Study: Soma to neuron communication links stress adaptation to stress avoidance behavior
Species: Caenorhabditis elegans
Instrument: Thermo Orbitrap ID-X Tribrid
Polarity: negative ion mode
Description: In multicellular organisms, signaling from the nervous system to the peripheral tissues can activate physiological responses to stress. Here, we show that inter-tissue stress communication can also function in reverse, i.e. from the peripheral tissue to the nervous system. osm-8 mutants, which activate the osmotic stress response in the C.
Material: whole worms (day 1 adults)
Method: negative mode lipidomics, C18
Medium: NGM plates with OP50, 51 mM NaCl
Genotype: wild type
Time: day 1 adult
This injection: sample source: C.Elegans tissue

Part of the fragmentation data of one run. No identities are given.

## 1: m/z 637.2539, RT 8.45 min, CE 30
strong (>30%): 577.237 561.202 493.135
medium (5-30%): 578.233 562.195 536.373 496.997 469.076 412.757 144.871

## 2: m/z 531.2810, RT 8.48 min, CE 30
strong (>30%): 59.014 87.009 190.377

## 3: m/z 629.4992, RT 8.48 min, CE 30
strong (>30%): 564.253 336.867 115.156 100.862

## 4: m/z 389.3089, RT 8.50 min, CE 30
strong (>30%): 59.014
medium (5-30%): 57.035 87.009 64.052

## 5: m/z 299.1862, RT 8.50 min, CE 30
strong (>30%): 299.189 59.014 87.008 155.073

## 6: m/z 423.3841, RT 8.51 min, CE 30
strong (>30%): 423.383
medium (5-30%): 92.364 95.816 210.178 295.535

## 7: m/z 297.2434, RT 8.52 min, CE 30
strong (>30%): 297.244
weak (<5%): 249.004

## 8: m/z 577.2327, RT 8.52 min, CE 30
strong (>30%): 561.204 493.139
medium (5-30%): 275.817 287.698 143.856

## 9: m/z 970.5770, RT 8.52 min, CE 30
strong (>30%): 141.017
medium (5-30%): 623.938
weak (<5%): 172.791 181.159 256.969

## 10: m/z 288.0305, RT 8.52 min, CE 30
strong (>30%): 59.014
medium (5-30%): 203.972 227.973
weak (<5%): 185.963 228.981 63.926

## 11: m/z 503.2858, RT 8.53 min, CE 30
strong (>30%): 59.014
medium (5-30%): 135.924 113.061 133.136 91.113

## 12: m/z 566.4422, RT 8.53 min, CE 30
strong (>30%): 99.009

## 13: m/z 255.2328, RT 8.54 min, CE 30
strong (>30%): 255.232
weak (<5%): 211.134

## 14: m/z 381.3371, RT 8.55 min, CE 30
strong (>30%): 381.341
medium (5-30%): 331.194 51.082 175.081

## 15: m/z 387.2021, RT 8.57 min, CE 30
strong (>30%): 59.014 387.206
medium (5-30%): 87.009 56.905 64.091

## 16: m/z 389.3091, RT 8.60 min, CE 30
strong (>30%): 59.014
medium (5-30%): 87.009 139.078 170.050

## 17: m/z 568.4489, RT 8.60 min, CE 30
strong (>30%): 99.009
medium (5-30%): 100.012 101.013
weak (<5%): 304.018 61.938

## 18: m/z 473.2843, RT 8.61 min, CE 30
strong (>30%): 473.282 59.014
medium (5-30%): 445.751 134.166 105.009

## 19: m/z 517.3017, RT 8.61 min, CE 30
strong (>30%): 59.014 91.143 90.232 241.785

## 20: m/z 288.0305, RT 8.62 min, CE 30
strong (>30%): 59.014
medium (5-30%): 227.973 203.973
weak (<5%): 185.963 228.981 260.213 235.226

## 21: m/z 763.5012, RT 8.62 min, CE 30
strong (>30%): 277.218 279.233 281.249 275.202
medium (5-30%): 168.044 224.070 278.223
weak (<5%): 504.308 506.329 282.252 280.235 262.740 89.009

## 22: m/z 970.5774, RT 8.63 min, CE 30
strong (>30%): 141.017
medium (5-30%): 540.358 420.094 162.826

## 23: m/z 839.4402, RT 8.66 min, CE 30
strong (>30%): 275.202 281.249 276.205 282.252 301.166 765.528
medium (5-30%): 277.217 279.233 764.525 278.220 168.043 280.237 506.326 303.234
weak (<5%): 231.212 224.070 289.219 507.328 253.218 267.232 301.206 304.239 302.169 232.215 501.278 281.215 483.272 453.123

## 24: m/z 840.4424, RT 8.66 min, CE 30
strong (>30%): 275.202 281.248 276.205 282.252 301.166 766.529 277.212 302.169
medium (5-30%): 765.532 279.231 283.256 278.221 168.043 231.215 280.235 744.168 289.220 303.168 224.069 150.861 193.876 275.239 506.512 507.331
weak (<5%): 253.218 128.122

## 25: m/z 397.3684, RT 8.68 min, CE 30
strong (>30%): 59.014 103.861 141.836

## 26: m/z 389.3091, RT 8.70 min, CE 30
strong (>30%): 59.014
medium (5-30%): 87.009 261.177 133.865

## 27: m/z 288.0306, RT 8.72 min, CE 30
strong (>30%): 59.014
medium (5-30%): 227.973 203.973
weak (<5%): 228.981 185.964 85.877 86.018

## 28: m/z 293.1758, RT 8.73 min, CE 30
strong (>30%): 193.160 249.187 293.178
medium (5-30%): 240.776 137.145 240.188

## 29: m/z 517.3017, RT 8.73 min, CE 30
strong (>30%): 59.014 117.652 201.697 120.498

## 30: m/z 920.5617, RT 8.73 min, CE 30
strong (>30%): 141.017
medium (5-30%): 197.265 553.953 713.823 116.497

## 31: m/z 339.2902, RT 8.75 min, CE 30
strong (>30%): 339.290
medium (5-30%): 56.113

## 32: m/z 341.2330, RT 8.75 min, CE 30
strong (>30%): 341.231 218.698 218.441 158.942 254.500

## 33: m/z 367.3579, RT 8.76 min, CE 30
strong (>30%): 95.495 61.850 112.992 52.421 59.425 83.500 62.473 52.312 66.672

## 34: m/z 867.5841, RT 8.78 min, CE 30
strong (>30%): 304.236 280.237 279.233 305.240 303.234 793.547 281.239
medium (5-30%): 306.248 138.064 205.119

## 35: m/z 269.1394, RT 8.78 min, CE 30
strong (>30%): 269.213 269.250
medium (5-30%): 269.177 268.237 269.106

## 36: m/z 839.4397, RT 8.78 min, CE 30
strong (>30%): 275.202 281.249 276.205
medium (5-30%): 765.527 282.252 764.525 301.166 231.211 253.217 289.217 506.325 168.042 303.234
weak (<5%): 224.070 279.233 277.216 507.330 290.222 267.233 254.221 304.238 281.209 280.237 278.221 282.290 268.235 501.286 500.283

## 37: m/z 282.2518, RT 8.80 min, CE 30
strong (>30%): 282.252
medium (5-30%): 89.037 144.902 172.160

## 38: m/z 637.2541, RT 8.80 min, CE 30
strong (>30%): 561.205 577.232 493.137
medium (5-30%): 215.548 432.562 193.751 124.441

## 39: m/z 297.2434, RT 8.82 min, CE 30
strong (>30%): 297.244
weak (<5%): 175.976

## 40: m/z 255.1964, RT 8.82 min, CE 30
strong (>30%): 255.197
medium (5-30%): 167.107

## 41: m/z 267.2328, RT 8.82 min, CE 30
strong (>30%): 267.233
medium (5-30%): 162.027

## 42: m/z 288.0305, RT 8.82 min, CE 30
strong (>30%): 59.014
medium (5-30%): 227.972 203.974 185.963
weak (<5%): 59.088

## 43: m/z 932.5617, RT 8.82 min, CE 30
strong (>30%): 141.017
medium (5-30%): 135.033 114.394 210.711 256.702 220.617 194.022

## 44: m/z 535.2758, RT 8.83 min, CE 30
strong (>30%): 59.014 438.243 121.050 192.826 294.912

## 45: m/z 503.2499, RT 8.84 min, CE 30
strong (>30%): 59.014 307.028 76.100 284.059 237.976

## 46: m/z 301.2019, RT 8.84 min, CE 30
strong (>30%): 59.014
medium (5-30%): 57.969 87.009 73.879 93.017

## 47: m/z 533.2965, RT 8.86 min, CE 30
strong (>30%): 167.215 113.061 76.624 67.693

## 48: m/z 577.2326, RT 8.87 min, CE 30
strong (>30%): 561.203 493.137 577.234
medium (5-30%): 562.205 358.882

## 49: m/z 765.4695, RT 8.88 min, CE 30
strong (>30%): 277.218 279.233 301.219 280.237 269.249 278.223 303.234
medium (5-30%): 275.204 257.230 253.219 267.235 136.166 127.039 103.053 383.859 83.053

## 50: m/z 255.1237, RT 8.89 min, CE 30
strong (>30%): 255.232
medium (5-30%): 255.197
weak (<5%): 255.261 255.162 255.123

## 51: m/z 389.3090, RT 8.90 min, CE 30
strong (>30%): 59.014
medium (5-30%): 87.009 116.829 282.234 77.193
